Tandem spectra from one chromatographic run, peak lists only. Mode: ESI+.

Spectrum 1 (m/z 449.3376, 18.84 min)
386.2319 13%
388.4134 14%
389.2126 12%
391.3058 16%
407.1187 12%
413.1910 15%
431.2705 100%
432.2051 26%
440.4454 17%
441.2382 13%

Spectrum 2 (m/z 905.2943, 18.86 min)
385.4686 7%
591.1870 8%
816.9543 10%
819.6816 20%
820.4218 10%
845.0009 7%
846.6948 9%
869.6742 6%
887.4689 100%
888.5989 38%

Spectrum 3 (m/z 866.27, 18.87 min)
355.0460 88%
356.1039 48%
357.0926 59%
429.1381 16%
431.1890 19%
447.0965 20%
505.0223 22%
816.5007 32%
817.2471 100%
831.1613 42%

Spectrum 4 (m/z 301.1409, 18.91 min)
240.1954 100%
245.0545 10%
283.1557 18%

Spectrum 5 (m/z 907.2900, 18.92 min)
429.0121 28%
600.3031 26%
814.1423 22%
821.8652 100%
822.8732 28%
843.7890 42%
847.4380 39%
870.9213 28%
888.9624 39%
889.6577 75%

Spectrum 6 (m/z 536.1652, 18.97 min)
147.0659 14%
149.0451 49%
221.0848 13%
281.0516 100%
299.0623 76%
326.9663 11%
341.0180 15%
344.9770 18%
359.0288 11%
415.0374 55%

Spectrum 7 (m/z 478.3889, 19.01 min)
343.0999 16%
357.1181 16%
391.3004 33%
393.0226 21%
415.1077 22%
418.2868 25%
419.3464 36%
420.2118 23%
460.5018 100%
461.4496 68%

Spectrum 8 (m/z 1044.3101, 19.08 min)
737.7255 36%
905.0367 77%
919.2247 50%
959.2893 73%
982.8449 39%
984.9196 49%
993.2161 100%
1009.2801 40%
1026.4736 54%
1035.0913 36%

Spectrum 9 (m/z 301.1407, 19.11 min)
145.0703 6%
177.1066 8%
188.8248 4%
240.2176 100%
241.2802 6%
245.1927 10%
255.2156 6%
283.3235 6%
284.2813 5%
301.1413 33%

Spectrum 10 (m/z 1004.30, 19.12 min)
432.1096 31%
505.1155 32%
506.9897 29%
968.0100 28%
969.1456 100%

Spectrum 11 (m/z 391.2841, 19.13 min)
113.0199 34%
114.0575 15%
148.9384 100%
149.9587 51%
166.9454 26%
168.0419 14%
261.2595 9%
262.0943 13%
279.1553 54%
280.1444 81%

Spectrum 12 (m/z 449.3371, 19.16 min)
363.8374 16%
389.2902 22%
391.3136 8%
408.4847 10%
413.2064 19%
431.3370 100%
432.3224 21%
433.1288 19%
440.1129 16%
440.7733 8%

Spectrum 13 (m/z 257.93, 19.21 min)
97.0197 10%
137.1812 10%
147.0371 10%
186.9133 10%
198.1154 11%
199.0840 9%
214.9304 36%
216.1473 15%
229.0743 16%
241.1371 100%

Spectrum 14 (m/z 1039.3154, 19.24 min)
673.4653 20%
768.5906 21%
889.4298 24%
951.3707 16%
954.1392 60%
976.6653 27%
978.9232 30%
1012.7794 20%
1021.6503 100%
1022.8480 23%

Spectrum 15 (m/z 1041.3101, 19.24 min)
440.4561 57%
586.2040 79%
741.6005 41%
894.7023 68%
934.9911 44%
951.2432 36%
956.3434 100%
978.0588 28%
980.9445 31%
981.5609 52%

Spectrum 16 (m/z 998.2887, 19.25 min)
281.0389 29%
340.9608 19%
355.0156 80%
371.0585 29%
428.9850 100%
503.1018 83%
663.1334 22%
913.2362 27%
963.2406 59%
980.0730 30%

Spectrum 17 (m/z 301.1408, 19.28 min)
171.0299 4%
240.2636 100%
241.2585 7%
245.1438 7%
283.1341 7%

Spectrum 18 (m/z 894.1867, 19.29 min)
147.0662 14%
149.0452 69%
221.0852 33%
281.0503 17%
299.0630 14%
400.9864 13%
460.9545 25%
534.9709 45%
594.9361 58%
668.9568 100%

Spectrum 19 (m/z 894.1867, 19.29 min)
757.0167 15%
770.9901 6%
844.9663 34%
857.6483 3%
859.0323 100%
861.0199 10%
877.0176 37%

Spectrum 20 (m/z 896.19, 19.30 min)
684.9921 4%
759.0496 12%
773.0165 6%
846.9650 34%
859.4911 5%
861.0057 100%
862.8849 12%
877.7013 6%
878.9549 44%

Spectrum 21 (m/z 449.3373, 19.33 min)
239.1394 14%
361.3781 12%
374.8513 13%
389.2047 37%
391.3123 12%
413.3137 13%
431.3219 100%
432.4019 28%
433.2901 12%
440.2203 16%

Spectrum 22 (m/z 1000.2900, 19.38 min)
357.1129 18%
429.9256 12%
503.0222 16%
816.5491 16%
914.9990 50%
915.7850 11%
937.4131 24%
955.2392 17%
965.1815 38%
982.6620 100%

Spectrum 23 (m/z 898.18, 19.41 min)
772.9396 13%
773.9967 17%
775.0605 43%
790.1398 14%
791.1174 47%
848.9741 15%
862.9995 43%
879.3119 14%
880.5601 66%
881.2404 100%

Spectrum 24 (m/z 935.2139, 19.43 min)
763.1420 41%
849.7112 78%
850.5736 85%
874.6419 57%
875.5840 43%
876.8904 57%
877.5511 30%
891.3001 37%
893.6461 30%
917.5598 100%

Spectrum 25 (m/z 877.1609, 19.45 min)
545.7850 20%
577.5519 35%
603.3676 25%
771.1348 61%
792.2119 46%
817.2120 33%
819.6960 20%
858.5635 34%
859.5582 100%
860.5270 46%

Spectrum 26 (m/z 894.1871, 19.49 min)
683.0173 4%
770.9298 54%
786.2593 11%
787.0225 39%
808.8903 7%
845.1155 12%
858.9816 13%
860.9634 6%
875.5803 8%
876.8871 100%

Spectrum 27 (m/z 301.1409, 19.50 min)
227.2004 3%
240.1906 100%
245.0484 12%
283.1914 8%

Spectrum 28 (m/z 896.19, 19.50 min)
771.1757 5%
772.0479 8%
773.1250 41%
788.2595 8%
789.0863 43%
811.4567 8%
847.1860 7%
877.2873 11%
878.0629 7%
879.0294 100%

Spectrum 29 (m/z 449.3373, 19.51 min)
103.9951 32%
105.0100 26%
117.0537 30%
119.1272 31%
261.0843 34%
279.9744 31%
328.8341 100%
446.1383 30%

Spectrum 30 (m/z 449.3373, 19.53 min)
363.9529 10%
364.9449 10%
389.2277 30%
391.1184 13%
403.1114 16%
413.5078 10%
431.3144 100%
432.2319 10%
433.1714 12%
440.9034 25%

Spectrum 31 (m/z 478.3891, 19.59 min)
347.2299 12%
391.3949 17%
392.8168 15%
418.1328 40%
419.1588 28%
437.0961 13%
443.2547 14%
459.2712 13%
460.2499 100%
461.3484 41%

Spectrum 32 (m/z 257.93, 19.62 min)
101.0249 10%
183.1568 14%
197.1187 14%
202.2319 11%
216.1271 11%
230.2853 13%
239.1498 15%
240.2631 45%
241.1289 100%
244.2986 13%

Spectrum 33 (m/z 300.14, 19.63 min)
114.0880 12%
117.0424 15%
167.0169 26%
185.8770 10%
192.1674 15%
231.1225 9%
254.2199 9%
280.9783 42%
282.0246 27%
283.1770 100%

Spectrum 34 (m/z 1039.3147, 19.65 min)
691.2590 27%
705.3695 27%
727.1724 20%
950.8965 17%
954.3918 100%
981.4545 20%
995.5892 23%
1003.4849 16%
1021.3437 78%
1022.2449 46%

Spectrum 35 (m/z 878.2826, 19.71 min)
281.0121 14%
341.0262 6%
355.0270 100%
371.1102 11%
429.0002 19%
445.0306 15%
503.1131 20%
576.9810 13%
813.6987 5%
815.0391 54%

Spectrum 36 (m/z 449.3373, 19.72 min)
364.0678 12%
369.1819 12%
385.8224 12%
389.2286 42%
391.1133 11%
392.3365 13%
413.2166 14%
431.3354 100%
432.4323 18%
440.3932 16%

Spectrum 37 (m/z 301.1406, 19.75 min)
170.8828 7%
201.0111 3%
240.2204 100%
241.1103 6%
245.0850 7%
283.1316 21%
284.1017 12%

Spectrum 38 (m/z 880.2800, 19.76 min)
354.9885 94%
356.0656 58%
356.9717 84%
431.0087 23%
447.1054 22%
504.1180 25%
505.0015 38%
579.0589 26%
816.1879 20%
817.1304 100%

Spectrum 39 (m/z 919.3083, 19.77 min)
743.1036 51%
798.2355 16%
831.1655 20%
834.0104 100%
856.6129 34%
858.8449 20%
859.6389 21%
883.1017 36%
901.0419 45%
902.0892 64%

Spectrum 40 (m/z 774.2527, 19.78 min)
149.0449 9%
223.0638 15%
266.9989 13%
281.0512 29%
285.0098 29%
299.0617 20%
341.0178 32%
355.0700 100%
359.0288 23%
429.0882 12%

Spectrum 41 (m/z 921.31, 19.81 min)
662.6325 13%
835.7832 64%
836.5211 26%
837.7889 13%
857.3384 19%
858.2903 26%
861.7932 16%
881.6551 13%
903.6508 100%
904.6089 29%

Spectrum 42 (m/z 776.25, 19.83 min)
223.0643 22%
281.0517 36%
285.0100 37%
299.0617 25%
341.0176 34%
343.0159 25%
355.0705 100%
356.0709 48%
357.0678 81%
359.0291 26%

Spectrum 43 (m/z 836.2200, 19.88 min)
698.9354 6%
713.0352 12%
727.2664 5%
751.7410 7%
776.5427 5%
787.1749 5%
792.0549 5%
801.0258 5%
817.8975 8%
818.9490 100%

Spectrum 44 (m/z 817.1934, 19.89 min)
489.1393 13%
622.9819 29%
697.0137 28%
710.3232 8%
711.1833 100%
727.2067 29%
785.2536 16%
798.9728 36%
799.6778 16%
800.9028 12%

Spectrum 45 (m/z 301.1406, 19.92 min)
149.1130 4%
173.1133 4%
216.0187 5%
240.2619 100%
241.1522 3%
243.0791 3%
245.1204 8%
259.1993 4%
283.1889 16%
284.1911 4%

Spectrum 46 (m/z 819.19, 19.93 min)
625.0382 17%
698.1518 12%
699.2316 11%
712.2765 23%
713.1636 100%
729.1160 26%
759.5581 12%
787.2408 39%
801.1625 57%
803.1155 16%

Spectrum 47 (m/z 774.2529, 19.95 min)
184.0733 8%
223.0632 12%
266.9991 12%
281.0508 28%
285.0097 31%
299.0616 16%
341.0175 33%
355.0701 100%
359.0285 25%
429.0875 9%

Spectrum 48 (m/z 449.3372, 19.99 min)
364.0283 19%
387.1524 14%
389.2068 29%
391.3932 36%
403.4128 14%
430.7281 22%
431.3540 100%
432.2425 19%
440.4545 46%
449.3318 58%

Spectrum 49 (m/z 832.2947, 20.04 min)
281.0311 34%
299.0154 11%
340.9764 7%
355.0610 17%
371.1601 8%
429.0721 45%
445.0490 15%
503.0463 100%
519.1000 7%
740.9941 59%

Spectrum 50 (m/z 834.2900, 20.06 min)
281.0352 35%
429.0097 47%
430.0603 26%
431.0653 58%
503.1402 37%
504.0983 41%
505.0313 96%
743.0892 100%
816.3707 23%
817.2987 40%

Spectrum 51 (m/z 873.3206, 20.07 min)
593.8679 40%
788.2223 72%
809.9498 43%
813.0677 100%
813.7194 50%
814.9783 41%
854.7446 78%
855.7262 93%
856.7183 50%
868.8102 33%

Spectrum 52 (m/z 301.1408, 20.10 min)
193.1129 3%
240.2111 100%
240.9452 9%
241.9747 4%
283.3232 10%

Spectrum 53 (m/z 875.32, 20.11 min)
573.3884 46%
759.5755 28%
781.3921 28%
787.4626 66%
789.8511 57%
795.6336 36%
838.8864 32%
856.8535 100%
857.6201 89%
858.5654 49%

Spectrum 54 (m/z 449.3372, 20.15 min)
364.0605 21%
389.2921 30%
391.3293 22%
413.3436 11%
430.7814 23%
431.5031 100%
432.3731 18%
433.1234 11%
440.2404 25%
440.9856 15%

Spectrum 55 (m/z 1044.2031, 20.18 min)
955.4565 35%
959.3491 24%
960.2743 88%
961.0170 26%
983.8978 22%
985.4357 40%
994.1415 28%
1010.1318 41%
1026.6204 90%
1027.6455 100%

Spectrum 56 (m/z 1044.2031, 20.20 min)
719.2075 24%
904.9862 41%
937.2108 42%
959.1232 88%
981.5651 44%
983.7573 28%
984.7363 27%
1008.5370 53%
1026.0079 100%
1026.7245 87%

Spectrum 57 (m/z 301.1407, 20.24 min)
205.1869 3%
240.1980 100%
257.2374 4%
283.2079 7%

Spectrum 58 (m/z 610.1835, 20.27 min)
149.0452 15%
221.0849 31%
239.0955 10%
266.9995 10%
281.0518 19%
285.0102 21%
299.0623 15%
355.0707 100%
400.9854 15%
415.0375 10%

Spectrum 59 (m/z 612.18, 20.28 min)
149.0450 25%
221.0846 38%
281.0514 19%
285.0099 22%
287.0070 15%
355.0704 69%
356.0709 50%
357.0680 100%
402.9829 19%
417.0350 14%

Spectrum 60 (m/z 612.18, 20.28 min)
221.0924 7%
281.0547 5%
283.0765 4%
355.0930 81%
356.0948 73%
357.0695 100%
371.0880 4%
373.0865 5%
579.1188 7%
595.1038 3%

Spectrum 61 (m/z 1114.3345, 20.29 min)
472.4399 35%
708.2042 26%
1021.2043 32%
1027.0369 26%
1030.3280 100%
1047.6659 47%
1071.4724 48%
1078.8817 29%
1096.8568 33%
1097.6707 70%

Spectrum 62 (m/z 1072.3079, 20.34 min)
281.0843 35%
341.0172 33%
355.0328 100%
355.9979 51%
429.0489 51%
430.0341 38%
503.0803 38%
504.0468 40%
1037.5382 51%
1038.1998 75%

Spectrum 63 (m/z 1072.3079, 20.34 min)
281.0402 30%
341.0791 26%
355.0562 100%
371.0811 22%
429.0505 73%
445.1311 37%
503.0562 60%
1035.8569 12%
1036.6317 21%
1037.2803 96%

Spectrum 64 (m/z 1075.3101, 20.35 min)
280.9708 24%
355.1281 66%
356.0543 42%
357.0696 27%
429.0181 33%
430.1133 30%
431.0940 31%
505.1496 24%
1039.4637 50%
1040.2181 100%

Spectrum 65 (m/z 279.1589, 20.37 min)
148.9772 25%
205.1505 100%

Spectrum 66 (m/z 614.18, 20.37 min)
149.0449 19%
221.0847 22%
223.0809 27%
283.0482 16%
287.0066 22%
355.0702 18%
356.0710 26%
357.0677 100%
358.0680 48%
359.0656 59%

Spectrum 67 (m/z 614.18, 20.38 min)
282.9832 5%
355.0453 20%
356.0416 25%
357.0336 100%
358.0348 46%
359.0056 67%
373.1554 8%
375.0987 5%
581.1501 11%
597.1095 5%

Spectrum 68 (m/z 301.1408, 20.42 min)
164.8567 5%
171.0956 3%
240.2662 100%
241.2102 9%
245.1310 18%
255.2128 10%
283.1458 16%
284.0759 3%

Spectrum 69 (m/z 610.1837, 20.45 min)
149.0450 15%
221.0846 31%
239.0953 10%
266.9991 10%
281.0514 19%
285.0099 21%
299.0620 15%
355.0703 100%
400.9849 15%
415.0372 11%

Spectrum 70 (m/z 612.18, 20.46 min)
149.0449 23%
221.0845 40%
281.0513 18%
285.0099 22%
287.0069 15%
299.0620 13%
355.0702 64%
356.0705 42%
357.0677 100%
402.9820 20%

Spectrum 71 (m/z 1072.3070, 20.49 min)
281.0620 32%
355.1251 75%
356.0569 21%
371.0827 24%
429.0591 59%
430.0621 43%
503.1566 28%
577.0947 22%
1037.5920 41%
1038.2892 100%

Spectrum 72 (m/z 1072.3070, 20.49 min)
281.0860 36%
341.0081 27%
355.1214 100%
371.1712 14%
429.0984 71%
445.0741 10%
503.1680 52%
577.1255 12%
1036.5986 25%
1037.2843 68%

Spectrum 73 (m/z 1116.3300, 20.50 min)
375.0351 27%
454.7780 30%
728.9261 50%
760.0153 29%
863.4507 27%
893.7791 37%
1010.7060 52%
1031.5577 100%
1080.1244 28%
1106.9364 89%

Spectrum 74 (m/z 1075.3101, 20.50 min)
281.0780 17%
354.9971 33%
356.0032 37%
371.1312 17%
429.1274 22%
430.1909 22%
503.2136 23%
506.1119 21%
1039.2084 35%
1040.2863 100%

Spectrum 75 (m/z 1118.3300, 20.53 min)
687.4409 47%
783.5477 54%
1033.1561 99%
1033.8793 57%
1044.6343 66%
1055.1082 51%
1058.9717 44%
1082.6926 51%
1085.8811 95%
1100.4061 100%

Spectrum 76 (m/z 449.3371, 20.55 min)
364.0359 8%
365.0488 8%
389.2451 13%
391.2728 11%
408.0084 7%
431.2878 100%
432.3850 18%
433.1232 17%
440.4103 18%
449.3382 48%

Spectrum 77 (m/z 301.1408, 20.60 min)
88.0171 18%
95.0912 13%
171.1077 21%
187.0464 13%
215.1924 29%
221.2793 25%
229.2313 25%
241.2614 50%
245.1493 100%
283.0957 56%

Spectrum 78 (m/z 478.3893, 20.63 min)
168.0629 17%
343.1705 17%
357.0353 21%
392.9744 25%
397.1554 15%
418.1223 15%
419.0222 21%
459.5308 14%
460.2568 100%
461.2079 72%

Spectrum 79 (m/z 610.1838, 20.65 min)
149.0451 15%
221.0847 30%
239.0955 10%
266.9995 10%
281.0516 19%
285.0101 22%
299.0622 15%
355.0705 100%
400.9849 15%
415.0375 10%

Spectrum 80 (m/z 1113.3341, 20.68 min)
910.5665 28%
980.0184 28%
1028.9058 37%
1029.5358 100%
1051.5961 28%
1053.7894 61%
1071.2050 36%
1076.9379 42%
1095.9373 99%
1096.8900 74%

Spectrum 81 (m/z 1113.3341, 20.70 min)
783.8525 25%
787.2729 24%
1025.4336 47%
1028.3375 97%
1035.6614 28%
1053.8271 30%
1077.2742 41%
1082.8826 46%
1094.8729 100%
1095.8164 63%

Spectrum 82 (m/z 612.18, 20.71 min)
149.0450 13%
221.0846 27%
223.0811 11%
281.0513 11%
299.0623 10%
355.0705 70%
356.0710 41%
357.0679 100%
402.9828 11%
417.0356 13%

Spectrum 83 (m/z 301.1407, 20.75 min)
101.0048 4%
170.9345 6%
237.1831 3%
240.1794 100%
241.1593 5%
245.0773 12%
283.2500 12%

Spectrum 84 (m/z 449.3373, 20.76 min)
329.3276 8%
359.3332 6%
363.9888 9%
389.1996 25%
391.2702 11%
413.2423 19%
421.4545 7%
431.2961 100%
432.2190 23%
440.5109 23%

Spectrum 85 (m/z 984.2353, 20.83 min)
849.0444 28%
900.2286 100%
924.6348 42%
925.8115 29%
927.2704 38%
938.6307 35%
939.6804 49%
949.6569 33%
966.6694 55%
967.5847 80%

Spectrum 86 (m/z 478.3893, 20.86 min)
195.1454 12%
357.0479 13%
391.3102 19%
392.9693 13%
418.3481 17%
419.2418 31%
420.2172 16%
443.2458 14%
460.3097 100%
461.3090 70%

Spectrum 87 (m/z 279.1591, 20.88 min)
148.9733 24%
205.0853 100%

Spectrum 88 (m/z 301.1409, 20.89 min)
134.9005 4%
168.1698 3%
197.1717 5%
219.1539 3%
240.2177 100%
241.1445 4%
245.0748 10%
283.2403 6%

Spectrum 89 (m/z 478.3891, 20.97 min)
343.1092 18%
357.1950 24%
392.9174 36%
405.2903 19%
418.2001 30%
419.2828 48%
420.2518 17%
459.7585 25%
460.4247 100%
461.3274 77%

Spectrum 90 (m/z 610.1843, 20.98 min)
149.0451 14%
221.0847 28%
239.0953 10%
266.9993 10%
281.0515 19%
285.0099 21%
299.0620 14%
355.0703 100%
400.9847 14%
415.0370 10%

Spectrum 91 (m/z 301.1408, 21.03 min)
123.0262 3%
189.0819 7%
227.0630 4%
240.1999 100%
241.0195 9%
243.0186 4%
245.1175 8%
265.2256 4%
273.0199 5%
283.1514 10%

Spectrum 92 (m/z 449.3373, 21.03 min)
286.2445 100%
306.2404 93%
311.0197 90%
419.2090 91%

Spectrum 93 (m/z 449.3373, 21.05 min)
349.3393 7%
365.1027 10%
369.3141 8%
389.3400 28%
391.4113 17%
408.1158 8%
413.3664 18%
431.3311 100%
432.2303 25%
440.3744 22%

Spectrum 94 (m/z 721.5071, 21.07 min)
585.0218 28%
636.2493 87%
637.1120 22%
661.3962 100%
662.5792 21%
664.0797 28%
684.9353 25%
702.6946 23%
703.4465 98%
704.3447 48%

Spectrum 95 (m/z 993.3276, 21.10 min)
309.3147 11%
707.7464 9%
831.0398 15%
885.4732 11%
905.0572 50%
908.0492 35%
908.6814 11%
933.4335 17%
975.6982 100%
976.7688 55%

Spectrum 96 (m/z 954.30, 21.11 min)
267.0658 10%
281.0796 10%
341.0101 18%
355.0444 47%
356.0900 27%
357.0719 26%
429.0738 82%
430.0915 43%
431.0648 69%
890.9954 100%

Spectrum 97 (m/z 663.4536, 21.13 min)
551.3620 6%
552.3325 21%
607.6115 29%
608.3849 100%

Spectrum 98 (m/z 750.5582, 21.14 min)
494.4438 10%
663.6030 100%
665.3652 12%
686.6241 14%
687.5471 10%
690.7239 9%
692.4965 11%
731.6993 12%
732.7039 30%
733.4650 12%

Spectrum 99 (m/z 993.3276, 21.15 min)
539.3929 39%
823.4620 38%
833.5312 27%
877.0315 27%
910.4541 100%
932.4420 42%
935.5271 24%
963.4155 36%
968.8329 26%
977.7351 50%

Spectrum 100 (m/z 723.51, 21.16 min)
309.3088 6%
638.1213 23%
663.3950 62%
664.4467 95%
665.5113 7%
677.6390 6%
687.5302 7%
704.5626 20%
705.4971 100%
706.5201 76%

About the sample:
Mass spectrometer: LTQ Velos ETD
Run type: blank
Method: LC-MS/MS lipidomics, positive mode
Data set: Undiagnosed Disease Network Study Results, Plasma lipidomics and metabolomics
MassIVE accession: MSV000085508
